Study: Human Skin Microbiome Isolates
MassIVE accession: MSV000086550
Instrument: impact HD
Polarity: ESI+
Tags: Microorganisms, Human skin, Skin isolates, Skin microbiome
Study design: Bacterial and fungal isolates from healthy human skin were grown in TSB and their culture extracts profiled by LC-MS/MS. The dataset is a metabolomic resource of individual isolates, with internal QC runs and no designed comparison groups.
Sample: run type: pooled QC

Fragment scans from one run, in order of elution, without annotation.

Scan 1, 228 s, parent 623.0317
289.9312 (7)
331.9446 (13)
351.9514 (8)
393.9636 (24)
413.9716 (15)
415.9664 (16)
455.9816 (21)
457.9793 (6)
475.9895 (22)
477.9845 (39)
540.0039 (100)
541.0063 (11)
558.0143 (34)
623.0317 (100)

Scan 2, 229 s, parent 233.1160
91.0228 (44)
105.0407 (29)
117.0420 (31)
155.0620 (22)
178.0566 (33)
190.0579 (17)
191.0657 (79)
192.0719 (18)
203.0671 (100)
204.0742 (57)
205.0820 (49)
217.0835 (54)
218.0912 (100)
233.1155 (50)

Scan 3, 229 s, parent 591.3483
105.0411 (3)
117.0430 (3)
191.0668 (3)
233.1159 (18)
234.1194 (4)
278.1771 (100)
279.1801 (21)
280.1856 (2)

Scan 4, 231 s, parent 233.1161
91.0230 (41)
105.0406 (30)
117.0425 (30)
155.0629 (24)
178.0560 (31)
190.0576 (23)
191.0659 (78)
192.0712 (19)
203.0665 (99)
204.0740 (58)
205.0824 (42)
217.0834 (40)
218.0908 (100)
233.1162 (44)

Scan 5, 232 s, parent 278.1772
91.0231 (49)
105.0408 (56)
117.0424 (65)
129.0438 (24)
155.0625 (38)
178.0572 (29)
179.0643 (37)
191.0658 (100)
203.0672 (35)
204.0742 (34)
205.0826 (54)
218.0916 (67)
233.1161 (58)
278.1770 (26)

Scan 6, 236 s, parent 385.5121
108.0145 (9)
120.0575 (7)
130.9737 (11)
148.9894 (14)
155.9858 (11)
166.9999 (9)
209.0145 (8)
229.0922 (85)
230.0997 (100)
231.1069 (68)
293.0591 (7)
319.0395 (21)
320.1366 (9)
321.0363 (7)

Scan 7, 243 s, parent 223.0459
73.0133 (8)
151.0002 (6)
169.0138 (12)
189.0016 (5)
190.9813 (58)
191.9819 (6)
192.9785 (6)
196.9568 (10)
207.0140 (51)
208.0138 (6)
208.9935 (100)
209.9928 (8)
210.9903 (6)
214.9686 (7)

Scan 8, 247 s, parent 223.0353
98.9462 (18)
109.0364 (12)
130.9742 (22)
148.9875 (15)
166.9996 (18)
169.0129 (21)
177.0716 (11)
190.9826 (37)
195.0834 (13)
207.0140 (56)
208.9939 (100)
209.9965 (19)
210.1082 (25)
214.9679 (13)

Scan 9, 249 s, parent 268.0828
98.9449 (5)
130.9757 (9)
148.9884 (8)
167.0023 (5)
168.0582 (3)
176.9800 (3)
184.0913 (93)
185.0957 (11)
194.9973 (3)
196.0927 (6)
212.0887 (87)
213.0948 (7)
240.0880 (5)
268.0829 (100)

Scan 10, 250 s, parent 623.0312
322.0942 (100)
323.0975 (15)
393.9626 (3)
455.9831 (2)
475.9896 (3)
477.9855 (5)
540.0034 (12)
558.0158 (4)
623.0312 (11)

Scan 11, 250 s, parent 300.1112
184.0916 (8)
212.0891 (15)
213.0926 (2)
268.0829 (100)
269.0859 (13)
286.0945 (7)

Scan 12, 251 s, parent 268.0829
156.0576 (4)
184.0919 (85)
185.0952 (9)
196.0922 (3)
212.0890 (61)
213.0932 (5)
240.0875 (2)
268.0826 (100)

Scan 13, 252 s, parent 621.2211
322.0944 (100)
323.0974 (21)
324.1004 (2)
477.9851 (2)
540.0036 (6)
558.0140 (2)

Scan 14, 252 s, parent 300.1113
184.0919 (9)
212.0889 (16)
213.0925 (2)
268.0829 (100)
269.0862 (12)
286.0948 (8)

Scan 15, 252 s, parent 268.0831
148.9878 (2)
156.0583 (3)
184.0918 (99)
185.0951 (11)
196.0939 (3)
212.0890 (75)
213.0924 (7)
240.0884 (2)
268.0829 (100)

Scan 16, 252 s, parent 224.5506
98.9450 (39)
116.9566 (21)
130.9758 (69)
134.9052 (16)
148.9937 (100)
150.0036 (39)
167.0007 (15)
184.0920 (46)
207.0105 (17)
208.9936 (42)
212.0887 (35)

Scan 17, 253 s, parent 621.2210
289.9307 (6)
322.0942 (100)
323.0972 (21)
331.9438 (12)
351.9505 (7)
393.9634 (21)
413.9708 (12)
415.9658 (12)
455.9822 (15)
475.9898 (18)
477.9855 (34)
540.0034 (95)
541.0062 (8)
558.0157 (31)

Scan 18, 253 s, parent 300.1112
184.0920 (10)
212.0890 (16)
213.0924 (2)
268.0829 (100)
269.0862 (13)
286.0945 (7)

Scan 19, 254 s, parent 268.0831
98.9480 (3)
112.9636 (4)
130.9763 (16)
148.9883 (15)
150.9498 (4)
156.0574 (4)
167.0004 (9)
176.9886 (5)
184.0916 (93)
185.0956 (9)
196.0925 (3)
212.0889 (72)
213.0928 (10)
268.0827 (100)

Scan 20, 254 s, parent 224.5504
92.9886 (7)
98.9469 (7)
111.9988 (5)
129.9866 (5)
130.9754 (22)
136.9937 (6)
138.9897 (14)
148.9982 (100)
150.0012 (7)
158.0007 (13)
164.9589 (6)
167.0036 (8)
207.0138 (7)
208.9959 (13)

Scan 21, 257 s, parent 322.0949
112.9610 (5)
130.9750 (12)
148.9858 (6)
167.0008 (12)
209.0478 (5)
211.1267 (5)
228.9604 (5)
322.0939 (100)

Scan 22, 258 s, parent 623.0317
289.9310 (7)
331.9440 (12)
351.9512 (9)
393.9643 (22)
413.9707 (15)
415.9662 (14)
455.9820 (20)
457.9803 (5)
475.9900 (22)
477.9850 (35)
540.0040 (100)
541.0062 (9)
558.0149 (34)
623.0319 (90)

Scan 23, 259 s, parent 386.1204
106.0351 (6)
108.0157 (4)
130.9750 (5)
155.9887 (9)
157.0256 (6)
202.0782 (5)
215.0751 (12)
229.0915 (100)
230.0984 (40)
231.1084 (35)
232.1108 (5)
305.1162 (6)
320.1389 (5)
386.1198 (41)

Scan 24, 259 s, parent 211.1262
70.0304 (54)
86.0655 (21)
98.0297 (83)
111.9994 (18)
112.9623 (10)
114.0637 (26)
127.0596 (9)
138.1028 (59)
153.0427 (9)
154.0506 (100)
155.1312 (13)
166.0993 (10)
183.1288 (22)
211.1253 (67)

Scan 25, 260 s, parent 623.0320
289.9307 (7)
331.9432 (12)
351.9502 (9)
393.9632 (23)
413.9709 (16)
415.9660 (14)
455.9826 (20)
457.9797 (8)
475.9897 (22)
477.9854 (38)
540.0042 (100)
541.0063 (9)
558.0153 (34)
623.0313 (93)

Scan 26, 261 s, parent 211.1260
70.0301 (65)
72.0103 (25)
86.0644 (28)
92.9905 (10)
98.0300 (80)
111.9991 (10)
114.0626 (23)
127.0612 (17)
130.9782 (10)
138.1020 (66)
153.0406 (15)
154.0500 (100)
183.1292 (28)
211.1270 (52)

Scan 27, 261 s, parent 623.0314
269.9230 (6)
289.9301 (8)
331.9435 (14)
351.9523 (8)
393.9637 (25)
413.9720 (14)
415.9644 (13)
455.9827 (20)
475.9900 (21)
477.9854 (36)
540.0031 (100)
541.0051 (10)
558.0148 (35)
623.0316 (88)

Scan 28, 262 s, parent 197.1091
70.0302 (59)
72.0463 (18)
92.9906 (19)
98.0291 (57)
111.9987 (18)
124.0854 (44)
126.0516 (10)
132.9326 (24)
137.0466 (9)
141.1153 (11)
153.0431 (13)
154.0505 (100)
169.1119 (33)
197.1101 (34)

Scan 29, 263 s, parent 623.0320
289.9309 (7)
331.9439 (13)
351.9509 (8)
393.9631 (26)
413.9709 (16)
415.9659 (13)
455.9830 (21)
457.9792 (7)
475.9891 (24)
477.9850 (43)
540.0035 (98)
541.0073 (11)
558.0157 (36)
623.0312 (100)

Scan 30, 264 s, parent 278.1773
91.0227 (65)
105.0410 (63)
117.0423 (90)
129.0439 (37)
155.0618 (39)
178.0567 (45)
179.0645 (48)
191.0655 (100)
203.0681 (54)
204.0753 (38)
205.0817 (59)
218.0910 (88)
233.1156 (62)
278.1759 (33)

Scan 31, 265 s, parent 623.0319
289.9312 (8)
331.9433 (12)
351.9509 (9)
393.9630 (23)
413.9708 (16)
415.9664 (13)
455.9822 (19)
457.9796 (6)
475.9885 (23)
477.9853 (40)
540.0035 (94)
541.0062 (8)
558.0145 (34)
623.0314 (100)

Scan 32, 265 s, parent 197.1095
70.0309 (48)
72.0474 (13)
98.0294 (36)
124.0863 (16)
132.9336 (13)
141.1141 (11)
150.9450 (14)
153.0412 (18)
154.0511 (78)
155.0521 (15)
169.1111 (19)
184.0911 (100)
185.0940 (14)
197.1083 (22)

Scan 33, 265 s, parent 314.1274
184.0920 (6)
212.0892 (12)
268.0832 (100)
269.0865 (14)
286.0948 (6)

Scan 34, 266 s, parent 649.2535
308.0783 (2)
328.0919 (5)
333.1029 (9)
336.1115 (100)
337.1143 (40)
338.1172 (4)
342.1077 (19)
343.1106 (2)
489.6740 (5)
490.1754 (3)

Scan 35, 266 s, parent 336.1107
184.0914 (2)
212.0895 (2)
213.0921 (1)
268.0832 (11)
269.0865 (6)
276.0776 (1)
286.0954 (1)
294.0899 (1)
298.0626 (1)
308.0777 (8)
316.0756 (2)
317.0779 (2)
334.0863 (4)
336.1105 (100)

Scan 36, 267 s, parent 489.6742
268.0831 (12)
269.0865 (2)
305.0695 (2)
314.0751 (13)
319.0865 (8)
328.0915 (34)
329.0942 (4)
333.1026 (31)
334.1035 (3)
342.1076 (100)
343.1101 (11)
344.1044 (2)
388.0992 (3)
489.6735 (12)

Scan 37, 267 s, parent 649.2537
319.0867 (2)
328.0917 (6)
333.1027 (13)
336.1117 (100)
337.1142 (42)
338.1169 (5)
342.1077 (27)
343.1103 (3)
489.6739 (10)
490.1756 (6)
490.6767 (2)

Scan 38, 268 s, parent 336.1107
184.0918 (2)
212.0899 (2)
213.0930 (1)
268.0830 (11)
269.0865 (6)
276.0779 (1)
286.0943 (1)
294.0893 (1)
298.0638 (1)
308.0779 (7)
316.0747 (2)
317.0781 (1)
334.0862 (3)
336.1107 (100)

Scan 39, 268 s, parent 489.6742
268.0833 (12)
269.0865 (3)
305.0706 (2)
314.0754 (13)
319.0862 (8)
328.0914 (34)
329.0940 (3)
333.1026 (32)
334.1034 (3)
342.1078 (100)
343.1104 (10)
344.1051 (2)
388.0996 (3)
489.6738 (11)

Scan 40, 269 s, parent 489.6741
268.0833 (12)
269.0862 (2)
305.0710 (2)
314.0758 (14)
319.0871 (6)
328.0919 (36)
329.0945 (4)
333.1028 (26)
334.0995 (3)
342.1078 (100)
343.1110 (10)
344.1058 (2)
388.0995 (3)
489.6745 (9)

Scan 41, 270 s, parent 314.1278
184.0921 (7)
212.0891 (14)
268.0830 (100)
269.0864 (13)
286.0948 (7)

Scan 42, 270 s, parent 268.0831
130.9765 (3)
148.9882 (3)
156.0580 (4)
167.0003 (2)
168.0592 (2)
184.0919 (74)
185.0960 (8)
196.0926 (2)
212.0890 (59)
213.0933 (5)
240.0857 (2)
268.0829 (100)

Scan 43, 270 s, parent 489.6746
268.0835 (11)
314.0735 (13)
319.0910 (6)
328.0909 (36)
329.0937 (5)
333.1027 (18)
334.0920 (3)
342.1073 (100)
343.1111 (9)
388.1013 (4)
398.0882 (7)
416.0930 (14)
417.1001 (3)
489.6727 (8)

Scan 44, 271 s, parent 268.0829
130.9754 (7)
148.9875 (5)
156.0581 (4)
168.0582 (2)
184.0576 (2)
184.0916 (74)
185.0947 (8)
196.0925 (2)
212.0889 (60)
213.0931 (7)
240.0846 (3)
268.0825 (100)

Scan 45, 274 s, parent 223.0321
90.8718 (9)
98.9446 (14)
102.9769 (6)
112.9625 (7)
115.0264 (7)
130.9757 (52)
134.9701 (6)
148.9883 (23)
156.0569 (6)
184.0924 (100)
185.0944 (11)
208.9950 (12)
212.0875 (75)
213.0909 (19)

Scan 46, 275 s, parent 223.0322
82.9482 (7)
98.9450 (11)
107.0209 (7)
112.9637 (11)
121.0073 (7)
123.0194 (9)
130.9749 (42)
148.9888 (37)
151.0530 (8)
167.0013 (21)
184.0926 (100)
185.0949 (19)
212.0893 (88)
213.0928 (8)

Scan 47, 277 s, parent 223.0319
71.9138 (11)
98.9445 (13)
112.9620 (18)
118.9745 (12)
130.9755 (36)
146.9495 (14)
148.9911 (26)
167.0036 (14)
184.0907 (100)
190.9826 (12)
212.0881 (82)
213.0894 (15)

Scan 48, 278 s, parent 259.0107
98.9458 (21)
112.9615 (13)
116.9610 (6)
130.9754 (100)
131.9812 (4)
136.0504 (6)
148.9883 (70)
166.9568 (9)
167.0010 (46)
184.9682 (7)
223.0290 (4)

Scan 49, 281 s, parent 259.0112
98.9459 (19)
112.9637 (5)
130.9757 (100)
131.9793 (10)
134.9733 (8)
148.9883 (81)
166.9573 (7)
166.9996 (36)
186.9640 (4)
202.9781 (7)
223.0306 (11)
240.2559 (4)

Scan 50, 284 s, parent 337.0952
98.9433 (15)
130.9739 (30)
148.9897 (29)
166.9997 (30)
308.0786 (100)
309.0841 (30)

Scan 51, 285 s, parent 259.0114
98.9458 (18)
112.9633 (11)
116.9599 (6)
130.9759 (100)
148.9887 (85)
166.9563 (4)
167.0012 (35)
168.9540 (6)
184.9696 (11)
205.0190 (5)
223.0320 (4)

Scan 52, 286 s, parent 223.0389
98.9446 (22)
105.0059 (10)
130.9744 (20)
148.9861 (22)
166.9995 (20)
169.0129 (17)
184.0903 (22)
190.9813 (68)
191.9827 (8)
196.9571 (12)
207.0147 (50)
208.9939 (100)
209.9926 (12)
210.9937 (8)

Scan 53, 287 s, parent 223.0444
73.0131 (10)
130.9765 (7)
150.9996 (7)
167.0328 (5)
169.0099 (9)
184.0920 (6)
190.9823 (49)
198.9687 (5)
207.0135 (58)
208.0137 (9)
208.9933 (100)
209.9922 (11)
210.9910 (7)
212.0891 (9)

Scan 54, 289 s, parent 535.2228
130.9750 (5)
148.9893 (7)
167.0034 (5)
369.1324 (5)
387.1430 (5)
405.1547 (19)
423.1690 (20)
424.1707 (5)
443.1741 (22)
461.1847 (100)
462.1888 (26)
463.1843 (8)
479.1966 (39)
480.1962 (14)

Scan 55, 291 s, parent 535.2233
148.9879 (4)
369.1322 (4)
387.1385 (5)
405.1572 (22)
406.1599 (5)
423.1669 (22)
443.1723 (23)
444.1729 (6)
461.1828 (100)
462.1880 (29)
463.1863 (6)
479.1937 (33)
480.1988 (8)
481.1972 (5)

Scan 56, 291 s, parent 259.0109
62.9085 (7)
98.9458 (19)
112.9634 (17)
116.9568 (6)
130.9761 (100)
134.9737 (6)
148.9887 (80)
154.0522 (8)
166.9586 (12)
167.0008 (38)
168.9531 (5)
184.9686 (10)

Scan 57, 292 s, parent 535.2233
148.9890 (8)
385.1525 (4)
387.1434 (9)
405.1528 (17)
406.1586 (5)
423.1653 (16)
424.1682 (5)
443.1727 (31)
444.1743 (11)
461.1827 (100)
462.1866 (28)
463.1842 (6)
479.1949 (33)
480.2000 (7)

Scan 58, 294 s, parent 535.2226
130.9726 (6)
369.1331 (6)
387.1450 (10)
405.1533 (28)
406.1609 (9)
423.1672 (17)
443.1715 (46)
444.1739 (6)
461.1817 (100)
462.1883 (36)
463.1827 (6)
479.1945 (31)
480.1979 (7)
484.2070 (5)

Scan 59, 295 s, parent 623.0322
269.9242 (7)
289.9306 (9)
331.9431 (15)
351.9509 (12)
393.9628 (26)
413.9707 (19)
415.9654 (17)
455.9830 (22)
475.9893 (29)
477.9845 (41)
540.0040 (100)
541.0073 (10)
558.0146 (34)
623.0315 (92)

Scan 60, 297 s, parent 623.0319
289.9324 (7)
331.9449 (13)
351.9501 (11)
393.9641 (22)
413.9721 (14)
415.9659 (14)
455.9823 (20)
457.9795 (7)
475.9905 (24)
477.9861 (35)
540.0045 (100)
541.0082 (9)
558.0148 (33)
623.0320 (92)

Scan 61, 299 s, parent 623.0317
289.9305 (8)
331.9425 (11)
351.9507 (8)
393.9637 (22)
413.9699 (15)
415.9674 (15)
455.9819 (20)
457.9788 (6)
475.9896 (21)
477.9852 (41)
540.0037 (100)
541.0051 (9)
558.0157 (36)
623.0315 (94)

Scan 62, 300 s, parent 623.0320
289.9306 (9)
331.9438 (14)
351.9516 (10)
393.9632 (28)
413.9690 (18)
415.9660 (18)
455.9813 (19)
457.9769 (8)
475.9892 (25)
477.9852 (35)
540.0038 (100)
541.0054 (10)
558.0150 (35)
623.0314 (87)

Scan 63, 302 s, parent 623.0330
287.9353 (6)
289.9305 (9)
331.9445 (13)
351.9506 (11)
393.9624 (26)
413.9714 (15)
415.9668 (14)
455.9829 (22)
475.9891 (25)
477.9854 (40)
540.0041 (100)
541.0051 (10)
558.0153 (36)
623.0319 (88)

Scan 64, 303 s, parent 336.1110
95.0553 (4)
130.9763 (13)
148.9874 (7)
166.9996 (4)
308.0755 (13)
336.1107 (100)

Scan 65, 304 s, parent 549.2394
130.9754 (5)
148.9881 (10)
419.1725 (25)
420.1792 (6)
437.1793 (16)
438.1809 (6)
457.1911 (29)
458.1912 (5)
475.1990 (100)
476.2022 (32)
477.1980 (9)
493.2148 (41)
493.9970 (5)
494.2174 (8)

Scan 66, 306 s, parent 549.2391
148.9892 (5)
365.1381 (5)
401.1627 (20)
419.1692 (38)
421.1707 (4)
437.1845 (17)
438.1748 (4)
457.1886 (46)
458.1906 (12)
475.1999 (100)
476.2014 (38)
477.1982 (11)
493.2077 (36)
494.2293 (7)

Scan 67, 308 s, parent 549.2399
130.9773 (9)
383.1461 (8)
401.1626 (17)
419.1756 (17)
420.1889 (7)
437.1797 (23)
457.1877 (41)
458.1879 (12)
459.1900 (6)
475.1982 (100)
476.2027 (13)
477.2021 (9)
493.2089 (22)
547.1981 (6)

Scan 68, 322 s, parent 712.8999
86.0650 (41)
129.0753 (37)
201.1040 (41)
203.0664 (18)
229.1016 (37)
231.0634 (100)
247.0600 (23)
258.0940 (24)
300.1414 (18)
302.1042 (28)
417.1379 (57)
537.4884 (81)
538.4890 (83)
539.4907 (22)

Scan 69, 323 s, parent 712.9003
86.0641 (30)
129.0752 (18)
201.1051 (38)
229.1023 (15)
231.0623 (100)
247.0581 (25)
284.1500 (15)
286.1279 (16)
300.1408 (20)
302.1038 (39)
399.1318 (16)
417.1382 (54)
537.4826 (93)
538.4897 (62)

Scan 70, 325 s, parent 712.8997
86.0642 (48)
129.0766 (21)
176.0156 (23)
201.1042 (37)
229.0995 (31)
231.0629 (91)
247.0568 (32)
300.1434 (16)
302.1060 (34)
399.1253 (21)
417.1366 (39)
530.2286 (18)
537.4832 (100)
538.4894 (80)

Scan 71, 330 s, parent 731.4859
151.1230 (4)
184.0513 (11)
194.9840 (100)
195.9888 (6)
537.4871 (17)
559.4739 (6)
560.4869 (5)
644.0069 (6)
731.4839 (10)

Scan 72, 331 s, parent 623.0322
289.9307 (9)
329.9484 (7)
331.9436 (15)
351.9501 (9)
393.9637 (28)
413.9693 (16)
415.9664 (14)
455.9832 (19)
475.9894 (26)
477.9855 (38)
540.0038 (100)
541.0065 (11)
558.0159 (35)
623.0312 (85)

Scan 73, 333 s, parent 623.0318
289.9291 (7)
331.9431 (15)
351.9511 (10)
393.9630 (23)
413.9695 (15)
415.9651 (13)
455.9827 (22)
457.9786 (7)
475.9901 (26)
477.9848 (35)
540.0033 (100)
541.0051 (10)
558.0146 (29)
623.0310 (87)

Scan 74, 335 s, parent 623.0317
289.9342 (8)
331.9441 (14)
351.9499 (10)
393.9630 (21)
413.9696 (16)
415.9666 (16)
455.9825 (21)
457.9771 (7)
475.9882 (24)
477.9862 (40)
540.0045 (100)
541.0065 (11)
558.0145 (36)
623.0315 (96)

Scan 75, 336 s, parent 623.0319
289.9307 (8)
331.9437 (15)
351.9500 (10)
353.9475 (5)
393.9630 (27)
413.9706 (16)
415.9662 (15)
455.9829 (20)
475.9893 (24)
477.9850 (41)
540.0034 (100)
541.0055 (9)
558.0156 (32)
623.0314 (85)

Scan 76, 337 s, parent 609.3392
120.0555 (5)
150.9834 (5)
336.0996 (6)
607.3257 (44)
609.3405 (100)

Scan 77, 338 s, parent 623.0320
289.9308 (8)
331.9434 (12)
351.9514 (9)
393.9634 (25)
413.9716 (13)
415.9662 (13)
455.9816 (22)
457.9788 (8)
475.9909 (26)
477.9850 (38)
540.0037 (100)
541.0074 (9)
558.0148 (33)
623.0315 (88)

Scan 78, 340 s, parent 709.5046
86.0647 (9)
95.0543 (10)
137.1085 (6)
201.1045 (15)
203.0653 (7)
231.0627 (24)
258.0936 (7)
299.2444 (8)
302.1057 (7)
399.1298 (7)
417.1391 (9)
537.4840 (100)
538.4903 (43)
539.4931 (9)

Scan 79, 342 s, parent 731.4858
109.0730 (4)
176.9695 (3)
184.0547 (5)
194.9837 (100)
519.2636 (9)
537.4854 (19)
538.4886 (8)
539.4941 (3)
559.4703 (4)
644.0047 (3)
731.4864 (11)

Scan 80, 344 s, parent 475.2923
91.0232 (2)
251.0318 (100)
252.0376 (11)
269.0459 (4)
307.0971 (89)
308.1022 (12)
309.1046 (2)
325.1066 (3)
363.1635 (76)
364.1673 (15)
419.2292 (2)

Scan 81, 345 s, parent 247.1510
98.0299 (11)
103.0244 (5)
111.9989 (6)
120.0528 (28)
124.0598 (100)
125.0623 (6)
130.9759 (6)
148.0622 (20)
154.0523 (25)
172.0911 (5)

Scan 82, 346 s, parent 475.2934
207.0134 (4)
223.0451 (8)
225.0269 (8)
251.0317 (100)
252.0349 (23)
253.0424 (3)
269.0415 (4)
299.0504 (7)
307.0981 (90)
308.1020 (34)
355.0607 (5)
363.1629 (70)
364.1654 (15)
419.2316 (5)

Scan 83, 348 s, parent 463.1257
167.0341 (8)
207.0137 (11)
223.0459 (50)
224.0473 (10)
225.0259 (100)
226.0263 (23)
227.0232 (10)
281.0384 (22)
283.0190 (13)
284.9973 (14)
299.0496 (98)
300.0507 (30)
301.0478 (18)
355.0608 (8)

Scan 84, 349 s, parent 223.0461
190.9819 (97)
207.0135 (57)
208.0108 (15)
208.9929 (100)
209.9955 (18)
210.9709 (13)
210.9950 (17)

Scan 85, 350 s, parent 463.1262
149.0213 (7)
207.0130 (15)
208.0119 (7)
223.0481 (39)
224.0486 (8)
225.0258 (76)
226.0310 (13)
227.0073 (10)
281.0391 (14)
283.0172 (10)
284.9957 (11)
299.0486 (100)
300.0518 (26)
301.0452 (17)

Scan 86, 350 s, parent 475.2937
174.9940 (5)
251.0313 (100)
252.0330 (15)
307.0977 (81)
308.1006 (22)
363.1637 (74)
364.1671 (14)
365.1710 (4)
381.1739 (4)
419.2257 (8)
473.3738 (4)

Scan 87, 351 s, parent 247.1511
70.0302 (7)
98.0293 (7)
107.0283 (7)
120.0529 (31)
124.0603 (100)
125.0669 (6)
148.0635 (18)
154.0524 (20)
172.0909 (5)

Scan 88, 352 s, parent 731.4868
176.9702 (4)
184.0518 (8)
194.9834 (100)
537.4817 (13)
538.4957 (2)
539.4939 (4)
559.4664 (4)
644.0067 (2)
731.4861 (14)

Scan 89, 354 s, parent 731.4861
95.0545 (4)
111.0889 (2)
123.0895 (2)
176.9697 (4)
184.0510 (4)
194.9832 (100)
195.9876 (7)
475.2414 (3)
537.4859 (22)
538.4890 (8)
559.4669 (4)
560.4809 (2)
731.4804 (14)

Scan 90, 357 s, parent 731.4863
176.9725 (3)
184.0495 (3)
194.9832 (100)
195.9899 (4)
196.9871 (2)
537.4848 (14)
538.4843 (6)
539.4930 (4)
731.4854 (14)

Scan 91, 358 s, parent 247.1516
70.0298 (7)
98.0314 (9)
103.0251 (5)
107.0321 (12)
120.0543 (31)
124.0599 (100)
130.9752 (5)
148.0623 (27)
154.0509 (19)
165.0937 (6)
217.1135 (5)
